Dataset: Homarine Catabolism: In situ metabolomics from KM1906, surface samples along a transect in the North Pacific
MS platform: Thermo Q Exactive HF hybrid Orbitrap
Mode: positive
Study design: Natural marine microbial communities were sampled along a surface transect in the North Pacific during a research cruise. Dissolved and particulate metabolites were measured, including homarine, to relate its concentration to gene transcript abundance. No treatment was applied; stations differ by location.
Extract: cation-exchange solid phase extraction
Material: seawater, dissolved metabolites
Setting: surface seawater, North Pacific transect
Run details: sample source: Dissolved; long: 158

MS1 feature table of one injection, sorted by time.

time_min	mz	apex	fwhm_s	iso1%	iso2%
5.61	215.088	3.3e4	8	-	-
5.62	91.030	7.8e4	348	-	-
5.62	111.067	2.7e4	8	-	-
5.64	315.301	4.8e4	99	-	-
5.64	708.512	4.4e4	25	-	-
5.64	66.035	3.4e4	14	-	-
5.64	248.164	2.9e4	26	-	-
5.64	172.153	2.7e4	37	-	-
5.64	475.297	2.2e4	10	-	-
5.65	181.102	8.3e4	29	-	-
5.65	88.051	3.7e4	21	-	-
5.65	155.118	3.4e4	24	-	-
5.65	163.056	3.1e4	15	-	-
5.65	110.060	3.0e4	6	-	-
5.65	388.212	2.8e4	60	-	-
5.67	166.080	6.9e4	42	-	-
5.67	384.359	4.0e4	73	-	-
5.68	227.470	5.0e4	19	-	-
5.68	354.099	4.3e4	42	-	-
5.68	85.051	3.8e4	9	-	-
5.68	79.042	2.5e4	14	-	-
5.70	140.641	5.7e4	34	-	-
5.70	96.077	4.3e4	24	-	-
5.70	215.088	3.8e4	5	-	-
5.70	127.050	3.8e4	40	-	-
5.70	260.151	3.2e4	9	-	-
5.70	109.076	2.9e4	25	-	-
5.71	147.081	3.1e4	9	-	-
5.71	286.213	2.9e4	4	-	-
5.73	200.133	7.6e4	24	-	-
5.73	105.045	4.8e4	25	-	-
5.73	78.035	4.3e4	30	-	-
5.73	129.103	2.5e4	6	-	-
5.73	198.185	2.5e4	5	-	-
5.74	318.028	4.3e4	16	-	-
5.74	399.109	3.4e4	52	-	-
5.74	212.212	3.3e4	19	-	-
5.74	84.058	3.2e4	20	-	-
5.76	62.982	8.6e4	17	-	-
5.76	244.264	3.3e4	21	-	-
